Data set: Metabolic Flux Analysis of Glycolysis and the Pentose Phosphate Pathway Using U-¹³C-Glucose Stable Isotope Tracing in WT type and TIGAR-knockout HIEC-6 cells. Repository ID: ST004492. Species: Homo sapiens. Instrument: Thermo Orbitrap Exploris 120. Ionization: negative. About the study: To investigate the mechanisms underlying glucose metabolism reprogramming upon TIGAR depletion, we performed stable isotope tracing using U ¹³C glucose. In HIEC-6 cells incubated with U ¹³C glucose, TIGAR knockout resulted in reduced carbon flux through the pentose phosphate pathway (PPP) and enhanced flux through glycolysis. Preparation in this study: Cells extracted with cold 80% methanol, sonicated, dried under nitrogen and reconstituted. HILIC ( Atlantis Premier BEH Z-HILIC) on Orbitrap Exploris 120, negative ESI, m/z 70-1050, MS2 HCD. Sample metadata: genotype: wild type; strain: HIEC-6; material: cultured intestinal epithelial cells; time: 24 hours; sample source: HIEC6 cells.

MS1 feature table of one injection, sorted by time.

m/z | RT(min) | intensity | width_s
158.9394 | 0.92 | 1.5e6 | 2
194.9058 | 0.93 | 1.5e6 | 2
135.8948 | 0.93 | 3.7e5 | 3
138.0560 | 0.94 | 3.7e5 | 1
117.9287 | 0.95 | 1.1e6 | 2
122.0612 | 0.95 | 6.5e5 | 2
141.0169 | 0.95 | 9.3e5 | 3
114.9493 | 0.95 | 2.8e5 | 9
267.9919 | 0.96 | 9.9e5 | 5
122.0612 | 0.96 | 6.5e5 | 3
249.9813 | 0.96 | 6.1e5 | 5
138.0561 | 0.96 | 5.2e5 | 4
345.1263 | 0.96 | 2.8e5 | 4
119.9470 | 0.96 | 2.6e5 | 17
136.8917 | 0.98 | 1.0e6 | 3
141.0170 | 0.98 | 1.0e6 | 5
192.0666 | 0.98 | 3.1e5 | 8
118.9269 | 0.98 | 2.9e5 | 2
169.0701 | 0.98 | 6.1e5 | 2
146.9660 | 0.99 | 3.2e5 | 14
158.9393 | 1.00 | 1.7e6 | 2
301.1211 | 1.00 | 2.2e5 | 17
119.9470 | 1.01 | 2.7e5 | 5
144.8664 | 1.02 | 3.5e5 | 5
158.0823 | 1.03 | 7.2e5 | 7
165.8373 | 1.03 | 9.4e5 | 6
101.0608 | 1.03 | 3.4e5 | 1
163.8403 | 1.04 | 1.1e6 | 5
183.0662 | 1.04 | 7.8e5 | 1
114.9493 | 1.04 | 3.2e5 | 13
190.8593 | 1.04 | 2.7e5 | 7
146.8634 | 1.04 | 2.7e5 | 8
167.8344 | 1.04 | 3.2e5 | 3
159.9392 | 1.04 | 5.4e5 | 11
457.0339 | 1.04 | 3.1e5 | 5
158.9391 | 1.05 | 1.8e6 | 2
194.9058 | 1.05 | 1.8e6 | 6
141.0170 | 1.05 | 9.7e5 | 4
375.0308 | 1.05 | 1.5e6 | 8
142.9249 | 1.05 | 3.3e5 | 19
391.0047 | 1.05 | 3.1e5 | 8
258.0076 | 1.05 | 2.0e5 | 7
474.9561 | 1.06 | 2.9e5 | 8
194.9058 | 1.06 | 1.8e6 | 1
411.0075 | 1.06 | 3.2e5 | 8
158.9393 | 1.07 | 1.5e6 | 1
160.9358 | 1.08 | 1.0e6 | 1
140.0798 | 1.08 | 6.8e5 | 1
492.9668 | 1.08 | 5.2e5 | 6
263.0069 | 1.08 | 2.4e5 | 7
136.8917 | 1.08 | 1.4e6 | 4
452.9742 | 1.08 | 8.2e5 | 6
283.9913 | 1.08 | 3.5e5 | 4
405.0956 | 1.08 | 2.0e5 | 3
729.0871 | 1.09 | 1.2e6 | 5
202.0788 | 1.09 | 8.4e5 | 6
264.9810 | 1.09 | 7.4e5 | 5
559.1044 | 1.09 | 7.3e5 | 4
217.8539 | 1.09 | 3.9e5 | 6
745.0610 | 1.09 | 1.9e5 | 5
389.1218 | 1.09 | 1.6e6 | 4
216.8538 | 1.09 | 1.5e6 | 7
268.0439 | 1.09 | 6.9e5 | 5
135.8948 | 1.09 | 6.0e5 | 10
287.0513 | 1.09 | 5.4e5 | 6
158.0823 | 1.09 | 4.8e5 | 3
275.9605 | 1.09 | 4.3e5 | 5
438.0265 | 1.09 | 4.2e5 | 8
299.0071 | 1.09 | 3.0e5 | 5
765.1586 | 1.09 | 3.0e5 | 4
201.0710 | 1.09 | 2.7e5 | 5
203.0866 | 1.09 | 6.4e5 | 5
581.0864 | 1.09 | 3.6e5 | 5
132.9002 | 1.09 | 2.7e5 | 25
446.0389 | 1.09 | 2.3e5 | 3
453.9767 | 1.09 | 1.9e5 | 6
163.8403 | 1.10 | 6.7e5 | 2
411.1037 | 1.10 | 5.0e5 | 4
300.0051 | 1.10 | 4.9e5 | 5
316.8901 | 1.10 | 3.3e5 | 8
214.8593 | 1.10 | 2.3e5 | 4
205.0482 | 1.10 | 5.6e5 | 3
433.0856 | 1.10 | 2.6e5 | 4
101.0608 | 1.11 | 1.3e6 | 5
322.9841 | 1.11 | 4.8e5 | 5
265.0694 | 1.11 | 2.3e5 | 5
141.0169 | 1.12 | 9.6e5 | 2
280.9971 | 1.12 | 2.2e5 | 5
136.8917 | 1.13 | 1.3e6 | 2
163.8406 | 1.13 | 5.6e5 | 2
241.0249 | 1.13 | 2.5e5 | 6
194.9058 | 1.14 | 2.0e6 | 4
158.9393 | 1.14 | 1.9e6 | 1
168.0666 | 1.14 | 4.8e5 | 6
167.8344 | 1.14 | 2.0e5 | 10
73.0295 | 1.15 | 3.2e5 | 13
135.8948 | 1.16 | 4.2e5 | 2
146.9659 | 1.16 | 2.4e5 | 2
117.9287 | 1.17 | 9.5e5 | 15
209.1547 | 1.17 | 3.4e5 | 48
168.9894 | 1.17 | 5.1e5 | 4
136.8917 | 1.18 | 9.8e5 | 1
141.0169 | 1.18 | 1.0e6 | 3
134.0473 | 1.18 | 2.8e5 | 3
242.0129 | 1.18 | 2.2e5 | 3
146.9660 | 1.19 | 3.1e5 | 2
142.9249 | 1.19 | 2.7e5 | 2
119.9470 | 1.19 | 2.5e5 | 5
136.8917 | 1.20 | 9.3e5 | 2
154.9474 | 1.21 | 2.0e5 | 7
134.0473 | 1.22 | 3.3e5 | 4
135.8948 | 1.23 | 3.3e5 | 3
119.9470 | 1.23 | 2.7e5 | 4
146.9660 | 1.23 | 3.3e5 | 4
82.9541 | 1.23 | 3.9e5 | 1
141.0169 | 1.24 | 1.0e6 | 2
136.8917 | 1.24 | 8.6e5 | 5
85.0043 | 1.24 | 2.5e5 | 4
142.9249 | 1.25 | 2.9e5 | 4
114.9493 | 1.26 | 2.4e5 | 3
599.3203 | 1.27 | 1.2e6 | 35
163.8403 | 1.27 | 4.7e5 | 9
135.8948 | 1.28 | 3.2e5 | 2
141.0170 | 1.28 | 1.1e6 | 2
146.9660 | 1.28 | 3.6e5 | 2
114.9493 | 1.28 | 2.5e5 | 4
600.3251 | 1.29 | 3.2e5 | 33
119.9470 | 1.30 | 2.7e5 | 3
154.9474 | 1.30 | 2.2e5 | 9
141.0169 | 1.30 | 1.1e6 | 2
159.9392 | 1.30 | 4.8e5 | 8
135.8948 | 1.30 | 3.0e5 | 2
92.9280 | 1.31 | 2.0e5 | 25
142.9249 | 1.32 | 2.7e5 | 10
146.9660 | 1.32 | 3.3e5 | 1
597.3046 | 1.32 | 3.1e5 | 29
194.9058 | 1.32 | 1.6e6 | 1
181.0506 | 1.32 | 5.7e5 | 5
116.9725 | 1.32 | 2.1e5 | 3
234.9758 | 1.33 | 1.2e6 | 28
119.9470 | 1.34 | 2.9e5 | 4
226.8303 | 1.35 | 5.2e5 | 2
136.8917 | 1.36 | 8.6e5 | 6
144.0666 | 1.36 | 1.9e5 | 4
198.0884 | 1.37 | 1.5e6 | 4
135.8948 | 1.37 | 3.4e5 | 5
118.9269 | 1.37 | 2.5e5 | 10
248.0790 | 1.37 | 2.4e5 | 4
158.9393 | 1.37 | 1.4e6 | 1
277.0176 | 1.37 | 2.4e5 | 4
200.0564 | 1.37 | 2.2e5 | 1
192.0666 | 1.37 | 2.0e5 | 2
243.0622 | 1.38 | 1.4e6 | 4
279.0389 | 1.38 | 5.3e5 | 4
117.9287 | 1.38 | 9.2e5 | 3
159.9392 | 1.39 | 4.6e5 | 5
119.9470 | 1.39 | 2.7e5 | 9
114.9493 | 1.39 | 2.6e5 | 3
194.9058 | 1.40 | 1.5e6 | 5
135.0313 | 1.40 | 1.5e6 | 3
146.9660 | 1.40 | 3.6e5 | 4
190.0370 | 1.40 | 2.9e5 | 5
121.0295 | 1.40 | 2.4e5 | 1
118.9269 | 1.43 | 2.7e5 | 9
73.0295 | 1.43 | 2.4e5 | 9
194.9058 | 1.43 | 1.6e6 | 2
192.0666 | 1.43 | 9.0e5 | 2
112.0517 | 1.43 | 8.3e5 | 1
168.9894 | 1.43 | 4.8e5 | 5
121.0295 | 1.44 | 1.2e6 | 4
141.0169 | 1.44 | 1.1e6 | 8
136.8917 | 1.44 | 7.5e5 | 4
190.0371 | 1.44 | 3.0e5 | 5
135.8948 | 1.44 | 2.9e5 | 3
291.9919 | 1.44 | 1.9e5 | 5
117.9287 | 1.45 | 1.1e6 | 4
99.9258 | 1.45 | 2.2e5 | 10
159.9392 | 1.45 | 4.2e5 | 3
194.9058 | 1.46 | 1.7e6 | 1
154.9474 | 1.47 | 2.4e5 | 11
142.9249 | 1.47 | 2.0e5 | 2
194.9058 | 1.47 | 1.6e6 | 4
83.0251 | 1.47 | 2.6e5 | 4
192.0666 | 1.48 | 6.3e5 | 2
146.9660 | 1.48 | 2.9e5 | 1
110.9758 | 1.48 | 2.8e5 | 3
163.8403 | 1.49 | 3.3e5 | 10
168.9894 | 1.49 | 4.4e5 | 2
141.0169 | 1.50 | 1.2e6 | 2
136.8917 | 1.50 | 7.0e5 | 1
146.9660 | 1.50 | 3.2e5 | 2
223.0284 | 1.51 | 1.4e6 | 4
165.8373 | 1.51 | 3.1e5 | 2
211.9292 | 1.51 | 2.0e5 | 25
136.8917 | 1.51 | 6.5e5 | 1
159.9392 | 1.51 | 4.2e5 | 5
142.9249 | 1.51 | 2.7e5 | 3
135.8948 | 1.51 | 2.4e5 | 2
85.0043 | 1.52 | 2.5e5 | 12
114.9493 | 1.52 | 2.2e5 | 2
